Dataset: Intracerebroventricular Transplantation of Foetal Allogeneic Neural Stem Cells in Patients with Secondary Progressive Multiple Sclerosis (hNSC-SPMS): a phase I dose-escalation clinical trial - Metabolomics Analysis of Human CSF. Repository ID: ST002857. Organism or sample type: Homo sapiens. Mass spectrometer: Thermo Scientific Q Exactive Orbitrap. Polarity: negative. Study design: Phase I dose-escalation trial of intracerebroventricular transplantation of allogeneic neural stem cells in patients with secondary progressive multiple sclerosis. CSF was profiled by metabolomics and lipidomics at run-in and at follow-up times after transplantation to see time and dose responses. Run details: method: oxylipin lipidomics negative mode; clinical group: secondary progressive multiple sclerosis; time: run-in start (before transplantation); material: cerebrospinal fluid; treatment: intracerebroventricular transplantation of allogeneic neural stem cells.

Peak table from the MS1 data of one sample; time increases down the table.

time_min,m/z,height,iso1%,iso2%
5.40,537.096,2.2e4,-,-
5.40,667.048,2.9e5,53,39
5.40,713.053,1.1e5,46,40
5.40,689.092,9.8e4,52,34
5.40,662.056,5.2e4,53,35
5.40,735.035,4.6e4,45,49
5.40,527.020,3.9e4,-,-
5.40,703.024,2.9e4,53,61
5.41,453.162,3.1e4,-,-
5.41,703.108,2.2e4,-,-
5.41,683.092,2.1e4,-,-
5.42,223.375,9.1e4,-,-
5.42,138.055,2.4e4,-,-
5.42,659.082,2.1e4,-,-
5.43,439.283,5.9e4,-,-
5.43,441.280,2.3e4,-,-
5.44,433.011,1.8e5,34,22
5.44,451.023,1.5e5,29,23
5.44,271.228,1.5e5,17,-
5.44,649.089,1.2e5,51,82
5.44,591.050,5.1e4,44,33
5.44,569.067,3.7e4,45,-
5.44,501.000,2.1e4,-,-
5.45,493.069,1.2e5,38,26
5.45,773.095,3.0e4,-,-
5.45,595.102,2.6e5,49,32
5.45,505.051,6.9e4,31,26
5.45,573.090,4.0e4,34,84
5.45,457.317,3.9e4,-,-
5.45,537.114,3.8e4,43,-
5.45,659.401,3.7e4,33,-
5.45,369.301,3.3e4,-,-
5.45,654.459,2.4e4,-,-
5.45,774.096,2.4e4,-,-
5.45,515.051,2.0e4,-,-
5.45,383.102,2.0e4,-,-
5.46,541.142,2.3e4,-,-
5.47,227.201,1.3e5,14,-
5.47,295.189,6.1e4,18,-
5.47,160.892,4.1e4,-,-
5.48,490.997,2.0e5,38,24
5.48,739.088,1.7e5,58,42
5.48,717.105,1.3e5,67,47
5.48,649.035,9.4e4,56,42
5.48,734.096,8.2e4,50,42
5.48,489.278,6.5e4,31,-
5.48,641.107,4.8e4,-,-
5.48,761.131,4.1e4,54,46
5.48,755.133,3.7e4,-,-
5.48,653.086,2.9e4,51,-
5.49,159.008,3.9e4,-,-
5.49,307.047,3.6e4,-,-
5.49,721.129,1.8e5,55,70
5.49,233.028,4.4e4,-,-
5.49,775.184,2.2e4,-,-
5.49,749.148,2.0e4,-,-
5.50,433.332,2.9e4,-,-
5.50,568.362,1.2e5,33,-
5.50,597.080,4.9e4,43,-
5.50,685.417,2.9e4,-,-
5.51,497.093,1.3e5,-,-
5.51,224.032,8.1e4,-,-
5.51,374.063,6.1e4,-,-
5.51,269.034,2.3e4,-,-
5.51,359.011,2.3e4,-,-
5.51,579.071,2.0e4,-,-
5.51,226.007,2.0e4,-,-
5.52,112.984,2.9e5,-,-
5.52,659.027,1.3e5,55,37
5.52,731.067,9.1e4,70,51
5.52,323.220,5.7e4,-,-
5.52,691.428,5.2e4,45,-
5.52,395.220,4.5e4,-,-
5.52,585.510,4.4e4,40,-
5.52,613.541,2.2e4,-,-
5.52,299.259,6.2e4,23,-
5.52,643.086,3.7e4,50,37
5.53,443.301,2.0e4,-,-
5.54,297.244,7.6e4,20,-
5.54,655.068,4.9e4,67,-
5.54,613.076,2.9e5,52,41
5.54,649.055,6.7e4,51,73
5.54,659.082,3.8e4,50,-
5.54,717.444,3.6e4,60,-
5.54,583.027,2.8e4,-,-
5.54,352.286,2.2e4,-,-
5.55,282.995,9.1e4,-,-
5.55,302.023,3.9e4,-,-
5.55,433.030,3.4e4,-,-
5.56,499.090,7.7e4,-,-
5.56,498.093,6.2e4,-,-
5.56,343.053,3.2e4,-,-
5.56,283.994,2.5e4,-,-
5.56,303.020,2.2e4,-,-
5.56,375.060,2.2e4,-,-
5.56,723.128,8.8e4,54,-
5.56,755.133,6.2e4,48,41
5.56,642.108,2.6e4,-,-
5.57,490.996,2.7e5,45,32
5.57,739.087,2.0e5,64,43
5.57,557.060,1.7e5,47,78
5.57,785.093,1.1e5,49,43
5.57,649.035,8.8e4,55,-
5.57,447.082,4.9e4,-,-
5.57,740.122,2.8e4,75,79
5.57,761.132,2.5e5,68,50
5.57,734.096,1.4e5,59,44
5.57,457.317,6.4e4,-,-
5.57,611.115,5.3e4,62,32
5.57,775.147,5.1e4,73,57
5.57,759.114,3.9e4,76,-
5.57,163.061,3.6e4,-,-
5.57,748.146,3.0e4,44,39
5.57,525.079,2.9e4,-,-
5.57,770.133,2.3e4,-,-
5.57,643.106,2.1e4,-,-
5.58,641.107,4.6e4,-,-
5.58,627.056,3.3e4,52,-
5.58,775.184,2.9e4,-,-
5.58,439.153,2.7e4,-,-
5.58,747.117,2.5e4,-,-
5.58,192.928,2.5e4,-,-
5.58,625.130,2.4e4,-,-
5.58,473.306,2.4e4,-,-
5.58,480.309,2.1e4,-,-
5.59,657.047,9.5e4,54,51
5.59,213.149,4.5e4,-,-
5.59,242.176,4.0e4,-,-
5.59,199.133,3.6e4,-,-
5.59,241.181,2.9e4,-,-
5.59,729.087,2.9e4,54,-
5.59,227.165,2.7e4,-,-
5.59,116.920,2.6e4,-,-
5.59,127.037,2.2e4,-,-
5.59,187.133,2.2e4,-,-
5.59,464.237,2.1e4,-,-
5.59,239.445,2.1e4,-,-
5.59,474.192,3.4e4,-,-
5.59,469.161,2.5e4,-,-
5.59,600.109,2.3e4,-,-
5.60,537.114,2.4e5,49,34
5.60,375.024,2.1e5,28,21
5.60,451.059,7.7e4,-,-
5.60,573.090,7.3e4,50,75
5.60,407.265,7.2e4,-,-
5.60,429.195,6.6e4,-,-
5.60,421.030,6.1e4,-,-
5.60,523.061,6.0e4,-,-
5.60,171.102,5.6e4,-,-
5.60,627.146,5.4e4,-,-
5.60,583.119,5.1e4,-,-
5.60,515.051,5.0e4,-,-
5.60,185.118,4.3e4,-,-
5.60,418.959,4.2e4,-,-
5.60,504.151,3.4e4,-,-
5.60,506.150,3.1e4,-,-
5.60,185.081,2.3e4,-,-
5.60,645.065,2.0e4,-,-
5.60,509.010,1.2e5,40,23
5.60,269.212,9.4e4,-,-
5.60,667.533,7.0e4,-,-
5.60,302.985,6.5e4,-,-
5.60,271.228,4.9e4,-,-
5.60,383.102,3.8e4,-,-
5.60,512.237,2.4e4,-,-
5.60,215.092,2.1e4,-,-
5.62,240.064,1.1e5,-,-
5.62,256.236,9.0e4,-,-
5.62,253.217,2.7e5,-,-
5.62,431.123,2.6e5,-,-
5.62,375.059,9.3e4,-,-
5.63,460.843,3.1e5,-,-
5.63,460.096,2.9e5,-,-
5.63,473.281,2.8e5,-,-
5.63,115.405,2.5e5,-,-
5.63,120.825,2.4e5,-,-
5.63,355.033,2.1e5,-,-
5.63,208.976,1.9e5,-,-
5.63,393.070,1.6e5,-,-
5.63,338.989,1.6e5,-,-
5.63,643.085,1.5e5,-,-
5.63,301.006,1.4e5,-,-
5.63,461.382,1.3e5,-,-
5.63,323.220,1.2e5,-,-
5.63,127.050,1.1e5,-,-
5.63,550.131,1.1e5,-,-
5.63,120.942,1.1e5,-,-
5.63,120.959,9.9e4,-,-
5.63,469.262,9.4e4,-,-
5.63,283.994,8.1e4,-,-
5.63,377.003,7.9e4,-,-
5.63,112.984,3.2e5,-,-
5.63,633.057,2.4e5,-,-
5.63,461.398,2.2e5,-,-
5.63,639.127,1.9e5,-,-
5.63,635.054,1.9e5,-,-
5.63,537.133,1.9e5,36,-
5.63,507.919,1.7e5,-,-
5.63,529.103,1.6e5,-,-
5.63,653.089,1.4e5,-,-
5.63,191.019,1.2e5,-,-
5.63,419.051,1.2e5,-,-
5.63,226.986,1.1e5,-,-
5.63,241.217,1.1e5,-,-
5.63,504.122,1.0e5,-,-
5.64,549.131,1.4e5,-,-
5.64,340.998,9.4e4,-,-
5.64,560.148,9.1e4,-,-
5.65,449.044,1.8e5,28,45
5.65,525.076,1.1e5,-,-
5.65,579.179,1.0e5,-,-
5.65,477.073,7.7e4,-,-
5.65,134.893,6.8e4,-,-
5.66,506.922,1.8e5,-,-
5.66,491.090,8.5e4,-,-
5.66,537.077,6.4e4,-,-
5.66,570.086,5.9e4,-,-
5.66,495.048,6.6e4,-,-
5.67,367.264,5.5e4,-,-
5.68,725.086,2.2e5,48,82
5.68,509.010,2.3e5,38,-
5.68,707.076,2.2e5,70,92
5.68,167.019,1.6e5,-,-
5.68,490.998,1.1e5,-,-
5.68,734.096,9.5e4,-,-
5.68,422.190,7.7e4,-,-
5.68,489.278,7.4e4,-,-
5.68,238.676,5.2e4,-,-
5.68,418.959,4.2e4,-,-
5.68,133.985,2.4e4,-,-
5.69,315.057,3.2e5,-,-
5.69,300.043,3.1e5,-,-
5.69,136.047,2.6e5,-,-
5.69,699.186,2.5e5,64,36
5.69,377.273,2.4e5,24,-
5.69,285.065,2.0e5,-,-
5.69,581.050,1.8e5,59,53
5.69,717.107,1.6e5,54,26
5.69,210.066,1.3e5,-,-
5.69,301.040,1.2e5,-,-
5.69,169.034,1.1e5,-,-
5.69,227.022,1.1e5,-,-
5.69,133.068,1.1e5,-,-
5.69,283.086,1.1e5,-,-
5.69,326.187,7.9e4,-,-
5.69,283.264,6.1e4,-,-
5.69,713.201,5.9e4,-,-
5.69,118.961,5.9e4,-,-
5.69,103.038,5.7e4,-,-
5.69,206.996,5.2e4,-,-
5.70,672.148,1.5e5,54,62
5.70,211.046,1.2e5,-,-
5.70,499.365,9.8e4,-,-
5.70,150.988,9.4e4,-,-
5.70,583.028,9.2e4,-,-
5.70,340.203,6.2e4,-,-
5.70,222.683,5.3e4,-,-
5.70,511.234,4.9e4,-,-
5.70,313.502,4.6e4,-,-
5.70,165.817,3.2e4,-,-
5.70,313.657,2.7e5,21,13
5.70,165.261,2.6e5,-,-
5.70,312.505,1.7e5,-,-
5.70,164.821,1.3e5,-,-
5.70,239.446,7.8e4,-,-
5.70,656.912,5.4e4,59,-
5.71,223.376,7.7e4,-,-
5.71,460.077,7.6e4,-,-
5.71,297.582,4.5e4,-,-
5.71,314.489,2.7e4,-,-
5.71,698.169,2.6e4,-,-
5.71,164.818,1.6e5,-,-
5.71,312.497,1.6e5,-,-
5.71,745.118,1.2e5,63,63
5.71,238.671,5.5e4,-,-
5.71,379.269,4.1e4,-,-
5.71,162.893,3.4e4,-,-
5.71,143.070,2.2e4,-,-
5.73,521.137,1.9e5,39,25
5.73,432.032,4.3e4,-,-
5.74,795.148,1.9e5,72,79
5.74,613.076,1.7e5,48,34
5.74,785.054,1.6e5,57,64
5.74,751.077,2.8e4,-,-
5.75,659.027,2.5e5,61,46
5.75,669.121,1.1e5,-,-
5.75,130.040,9.9e4,-,-
5.75,701.074,3.1e4,72,-
5.75,169.097,2.6e4,-,-
5.75,733.065,2.5e5,40,-
5.75,655.069,7.5e4,-,-
5.75,641.014,4.1e4,62,-
5.75,491.359,2.3e4,-,-
5.76,597.080,1.3e5,45,34
5.76,153.102,2.3e4,-,-
5.76,591.067,3.6e4,-,-
5.77,701.166,2.1e5,64,-
5.77,696.147,1.6e5,-,-
5.77,423.009,1.6e5,31,-
5.77,522.328,1.2e5,47,-
5.77,304.964,1.2e5,-,-
5.77,465.056,1.1e5,29,-
5.77,589.070,1.1e5,-,-
5.77,539.093,1.1e5,34,-
5.77,347.011,1.1e5,29,-
5.77,771.116,8.9e4,-,-
5.77,698.147,8.2e4,-,-
5.77,772.116,7.4e4,67,39
5.77,681.150,5.4e4,-,-
5.77,711.165,4.0e4,-,-
5.77,393.017,3.8e4,-,-
5.77,715.181,3.1e4,67,-
5.77,704.167,2.8e4,-,-
5.77,739.191,2.6e4,-,-
5.77,232.924,2.5e4,-,-
5.77,100.998,2.3e4,-,-
5.78,699.149,8.6e4,56,-
5.78,519.850,7.6e4,-,-
5.78,571.111,7.6e4,50,51
5.78,389.058,5.2e4,-,-
5.78,710.165,5.0e4,-,-
5.78,274.972,4.7e4,-,-
5.78,520.847,4.0e4,-,-
5.78,645.104,2.5e4,-,-
5.78,463.095,8.1e4,31,-
5.78,477.344,4.8e4,-,-
5.78,301.006,3.6e4,-,-
5.78,414.997,3.2e4,-,-
5.78,207.077,2.6e4,-,-
5.79,719.149,2.5e5,52,74
5.79,164.817,1.6e5,-,-
5.79,695.166,8.1e4,-,-
5.79,519.834,7.6e4,-,-
5.79,593.479,4.4e4,-,-
5.79,704.143,3.7e4,63,-
5.79,343.053,3.2e4,-,-
5.79,224.031,2.5e5,-,-
5.79,165.261,2.1e5,-,-
5.79,164.820,1.5e5,-,-
5.79,697.146,9.8e4,-,-
5.79,210.066,8.6e4,-,-
5.79,167.019,6.6e4,-,-
5.79,211.046,6.2e4,-,-
5.79,746.169,4.8e4,69,50
5.79,238.676,4.0e4,-,-
5.79,415.092,3.8e4,-,-
5.79,742.117,3.4e4,-,-
5.79,682.149,3.3e4,-,-
5.79,169.034,3.0e4,-,-
5.79,137.044,2.2e4,-,-
5.80,734.095,1.8e5,51,47
5.80,676.096,1.8e5,-,-
5.80,242.056,1.0e5,-,-
5.80,756.115,7.7e4,-,-
5.80,735.063,5.1e4,40,-
5.80,759.114,4.7e4,-,-
5.80,758.114,4.2e4,-,-
5.80,774.205,3.5e4,-,-
5.80,587.507,3.3e4,-,-
5.80,134.023,3.0e4,-,-
5.80,118.961,2.3e4,-,-
5.80,600.061,2.2e4,-,-
5.80,641.107,3.2e5,53,41
5.80,490.997,1.8e5,50,35
5.80,595.494,4.9e4,-,-
5.80,773.204,3.5e4,-,-
5.81,255.233,1.6e5,20,-
5.81,447.064,1.3e5,40,-
5.81,357.014,1.2e5,23,-
5.82,667.142,1.8e5,58,-
5.82,685.152,1.6e5,63,54
5.82,721.126,7.1e4,62,90
5.82,677.094,5.0e4,-,-
5.82,227.022,4.6e4,-,-
5.82,731.122,4.2e4,-,-
5.82,206.996,3.0e4,-,-
5.82,152.053,2.4e4,-,-
5.83,715.126,1.4e5,65,-
5.83,793.169,1.4e5,58,80
5.83,283.086,5.6e4,-,-
5.83,466.111,2.3e4,-,-
5.84,579.070,2.3e5,47,24
5.84,625.149,2.0e5,-,-
5.84,761.150,1.4e5,74,52
5.84,626.149,1.4e5,59,-
5.84,797.127,1.4e5,65,71
5.84,581.105,8.2e4,-,-
5.84,222.678,4.8e4,-,-
5.84,565.016,4.1e4,58,-
5.84,238.672,4.1e4,-,-
5.84,759.170,2.2e4,-,-
5.84,657.158,2.2e5,39,-
5.84,655.067,9.8e4,68,52
5.85,165.077,2.0e4,-,-
5.86,223.376,6.7e4,-,-
5.86,239.445,5.4e4,-,-
5.86,313.657,2.6e4,-,-
5.86,609.154,2.6e4,-,-
5.86,225.124,2.5e4,-,-
5.86,149.198,2.0e4,-,-
